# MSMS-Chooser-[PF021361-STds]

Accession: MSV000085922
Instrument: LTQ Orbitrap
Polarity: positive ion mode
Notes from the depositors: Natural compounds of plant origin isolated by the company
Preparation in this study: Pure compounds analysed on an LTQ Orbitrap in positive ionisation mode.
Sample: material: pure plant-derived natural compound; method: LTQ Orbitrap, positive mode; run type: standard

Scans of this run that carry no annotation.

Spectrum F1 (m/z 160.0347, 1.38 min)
{"peak_list": [[81.0173, 100], [79.0216, 73], [82.0206, 68], [80.0250, 63], [116.0050, 34], [80.0209, 20], [113.9635, 11], [125.0103, 10], [131.9741, 9], [117.0027, 6], [118.0012, 6], [65.9940, 3], [106.9998, 3], [72.9376, 3]]}

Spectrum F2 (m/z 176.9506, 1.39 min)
{"peak_list": [[116.0051, 100], [117.0028, 42], [125.0104, 25], [106.9998, 15], [148.9556, 14], [147.0045, 13], [146.0067, 12], [150.9714, 10], [126.0079, 9], [166.9670, 8], [132.9609, 8], [79.0217, 5], [95.0090, 5], [86.0038, 4]]}

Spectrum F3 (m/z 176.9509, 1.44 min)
{"peak_list": [[116.0052, 100], [117.0029, 48], [125.0105, 23], [148.9559, 14], [150.9711, 13], [147.0050, 12], [107.0000, 12], [146.0069, 11], [132.9607, 10], [166.9660, 9], [126.0079, 8], [95.0091, 6], [86.0040, 5], [107.9979, 5]]}

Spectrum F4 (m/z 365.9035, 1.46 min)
{"peak_list": [[348.1592, 100], [346.1430, 21], [282.8833, 18], [196.9561, 15], [324.8779, 15], [226.8934, 14], [264.8723, 14], [342.8867, 11], [134.9561, 10], [178.9459, 10], [332.1279, 10], [254.8884, 9], [150.9509, 8], [152.9668, 7]]}

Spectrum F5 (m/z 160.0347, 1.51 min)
{"peak_list": [[81.0174, 100], [116.0051, 76], [79.0217, 73], [80.0250, 70], [82.0207, 65], [80.0209, 23], [113.9636, 17], [125.0104, 17], [131.9743, 15], [118.0014, 10], [107.0000, 8], [117.0024, 8], [63.9983, 5], [72.9376, 5]]}

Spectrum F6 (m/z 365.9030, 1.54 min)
{"peak_list": [[348.1591, 100], [346.1430, 16], [324.8752, 11], [282.8837, 10], [342.8868, 10], [196.9566, 10], [264.8720, 9], [332.1260, 9], [226.8935, 7], [150.9512, 6], [178.9458, 6], [330.1131, 5], [70.0657, 5], [134.9560, 5]]}

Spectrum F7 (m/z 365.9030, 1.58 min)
{"peak_list": [[348.1593, 100], [196.9564, 23], [346.1423, 20], [342.8885, 19], [282.8834, 19], [264.8732, 17], [324.8757, 15], [134.9558, 14], [150.9512, 13], [226.8935, 12], [178.9460, 11], [332.1270, 11], [254.8889, 10], [152.9670, 9]]}

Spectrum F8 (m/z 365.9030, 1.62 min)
{"peak_list": [[348.1591, 100], [196.9566, 43], [282.8835, 42], [226.8934, 35], [324.8760, 30], [150.9509, 30], [264.8705, 29], [134.9561, 28], [342.8875, 23], [152.9662, 20], [178.9458, 20], [254.8883, 16], [346.1439, 15], [168.9615, 12]]}

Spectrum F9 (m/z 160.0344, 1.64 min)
{"peak_list": [[116.0050, 100], [81.0173, 76], [79.0216, 52], [82.0206, 47], [80.0250, 46], [113.9635, 22], [125.0103, 21], [131.9740, 18], [80.0208, 16], [117.0025, 11], [106.9999, 9], [118.0013, 8], [86.0038, 7], [72.9377, 6]]}

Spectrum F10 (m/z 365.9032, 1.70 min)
{"peak_list": [[348.1590, 100], [333.1353, 16], [346.1434, 14], [331.1198, 6], [70.0657, 5], [282.8835, 4], [196.9562, 3], [324.8757, 3], [342.8868, 3], [226.8937, 3], [264.8729, 3], [178.9454, 2], [332.1272, 2], [318.1113, 2]]}

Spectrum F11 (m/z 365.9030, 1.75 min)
{"peak_list": [[348.1588, 100], [333.1351, 20], [346.1429, 16], [70.0656, 6], [331.1190, 6], [196.9565, 5], [282.8835, 5], [324.8758, 5], [264.8722, 5], [226.8928, 4], [150.9513, 4], [342.8881, 4], [332.1263, 3], [178.9459, 3]]}

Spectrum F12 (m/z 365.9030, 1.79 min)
{"peak_list": [[348.1591, 100], [346.1430, 17], [333.1361, 14], [331.1199, 6], [70.0658, 6], [282.8832, 5], [324.8759, 4], [196.9571, 4], [226.8933, 3], [264.8731, 3], [342.8865, 3], [150.9507, 3], [178.9457, 3], [134.9559, 3]]}

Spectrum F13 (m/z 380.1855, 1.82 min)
{"peak_list": [[362.1381, 100], [70.0656, 93], [347.1151, 45], [380.1872, 39], [318.1128, 17], [319.1178, 13], [188.1565, 8], [100.0602, 8]]}

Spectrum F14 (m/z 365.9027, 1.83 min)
{"peak_list": [[348.1591, 100], [346.1439, 17], [333.1351, 14], [282.8831, 8], [196.9568, 7], [226.8932, 7], [70.0658, 6], [150.9510, 6], [264.8725, 6], [324.8762, 6], [331.1184, 6], [342.8882, 6], [134.9557, 4], [152.9669, 3]]}

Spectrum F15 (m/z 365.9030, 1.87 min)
{"peak_list": [[348.1590, 100], [196.9564, 18], [282.8827, 17], [346.1433, 17], [333.1346, 16], [264.8723, 15], [324.8769, 11], [178.9460, 10], [226.8922, 10], [150.9509, 9], [134.9561, 9], [342.8869, 9], [254.8888, 7], [331.1210, 6]]}

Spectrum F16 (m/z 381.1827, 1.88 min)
{"peak_list": [[381.1823, 100], [70.0657, 32], [364.1527, 14], [71.0691, 11], [92.0112, 10], [332.6588, 9], [225.9947, 8], [348.1212, 7], [118.9505, 7], [76.8836, 6], [54.0267, 5]]}

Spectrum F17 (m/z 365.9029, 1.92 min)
{"peak_list": [[348.1592, 100], [282.8828, 43], [196.9566, 41], [226.8925, 36], [264.8733, 31], [324.8766, 30], [150.9512, 29], [178.9455, 27], [342.8865, 22], [134.9561, 20], [152.9668, 20], [346.1428, 19], [333.1351, 17], [254.8878, 15]]}

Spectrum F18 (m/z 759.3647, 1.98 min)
{"peak_list": [[362.1747, 100], [380.1854, 26], [360.1592, 12], [347.1515, 5], [346.1439, 5], [70.0657, 2], [344.1280, 2], [330.1489, 2], [331.1564, 2]]}

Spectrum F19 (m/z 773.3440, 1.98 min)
{"peak_list": [[394.1660, 100], [376.1555, 65], [360.1241, 13], [332.1299, 7], [361.1313, 4], [333.1360, 4], [362.1775, 3], [380.1828, 1], [176.2068, 1], [119.0266, 1], [67.9362, 1], [107.9184, 1], [72.0730, 1]]}

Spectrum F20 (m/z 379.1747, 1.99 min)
{"peak_list": [[362.1761, 100], [360.1607, 14], [379.1747, 13], [346.1449, 9], [347.1531, 7], [344.1294, 4], [70.0643, 3], [330.1505, 3], [332.1292, 3], [345.1358, 2], [331.1574, 2], [310.1181, 1], [70.0687, 1], [318.1490, 1]]}

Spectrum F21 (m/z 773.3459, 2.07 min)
{"peak_list": [[394.1660, 100], [376.1556, 56], [360.1240, 15], [332.1296, 8], [333.1352, 4], [362.1767, 3], [361.1327, 3], [395.1681, 2], [339.7740, 1], [78.0388, 1], [354.8774, 1], [231.9904, 1], [150.0489, 1], [96.1324, 1]]}

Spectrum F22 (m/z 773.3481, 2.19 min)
{"peak_list": [[378.1711, 100], [362.1763, 22], [70.0660, 12], [380.1866, 7], [394.2037, 4], [309.1135, 4], [360.1606, 3], [394.1612, 2], [376.1557, 2], [379.1766, 2], [347.1464, 2], [281.1182, 1], [363.1470, 1], [346.1445, 1]]}

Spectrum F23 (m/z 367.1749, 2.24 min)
{"peak_list": [[70.0657, 100], [71.0690, 19], [367.1719, 16], [233.1365, 11], [232.1332, 7], [201.1117, 2], [310.1163, 2], [200.1075, 2], [349.1644, 1], [230.1178, 1], [231.1205, 1], [196.9563, 1]]}

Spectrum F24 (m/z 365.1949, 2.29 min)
{"peak_list": [[365.1935, 100], [282.8832, 14], [196.9565, 14], [226.8935, 13], [282.1213, 10], [150.9510, 10], [324.8781, 10], [264.8739, 10], [342.8874, 9], [134.9566, 8], [349.1606, 8], [178.9461, 7], [152.9668, 6], [70.0656, 4]]}

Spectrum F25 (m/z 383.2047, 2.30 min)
{"peak_list": [[86.0604, 100], [383.2043, 31], [87.0636, 21], [298.1517, 8], [266.1261, 3], [297.1462, 3], [365.1882, 2], [159.0802, 1], [160.0839, 1]]}

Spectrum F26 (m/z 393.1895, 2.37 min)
{"peak_list": [[393.1896, 100], [375.1419, 40], [377.1595, 23], [359.1110, 23], [333.1327, 12], [70.0657, 8], [331.1166, 8], [349.1631, 8], [376.1549, 6], [332.1273, 5], [347.1465, 3], [391.1740, 3], [337.7156, 3]]}

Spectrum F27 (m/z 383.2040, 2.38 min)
{"peak_list": [[86.0604, 100], [383.2040, 46], [87.0636, 24], [298.1531, 8], [266.1266, 6], [365.1844, 5], [297.1463, 3], [92.0112, 2], [269.7852, 2], [173.9461, 2], [218.2179, 2]]}

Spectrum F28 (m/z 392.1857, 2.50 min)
{"peak_list": [[392.1860, 100], [374.1389, 36], [376.1542, 20], [358.1074, 15], [362.1383, 8], [332.1277, 7], [346.1433, 7], [348.1589, 6], [330.1120, 6], [377.1634, 5], [359.1157, 3], [331.1195, 2], [309.1121, 2], [149.0236, 1]]}

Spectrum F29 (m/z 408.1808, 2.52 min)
{"peak_list": [[408.1862, 100], [362.1388, 36], [390.1331, 12], [336.1254, 10], [281.1174, 8], [346.1071, 8], [320.1279, 7], [350.1381, 7], [348.1201, 7], [367.7596, 7], [392.1484, 6], [300.7866, 6], [108.0840, 5], [57.9900, 5]]}

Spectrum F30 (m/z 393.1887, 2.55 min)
{"peak_list": [[393.1895, 100], [375.1421, 71], [359.1112, 16], [377.1550, 15], [68.0501, 13], [360.1190, 9], [349.1625, 9], [326.1120, 8], [282.1234, 6], [331.1129, 6], [349.1241, 5], [92.0110, 4], [183.9034, 4], [350.0740, 4]]}
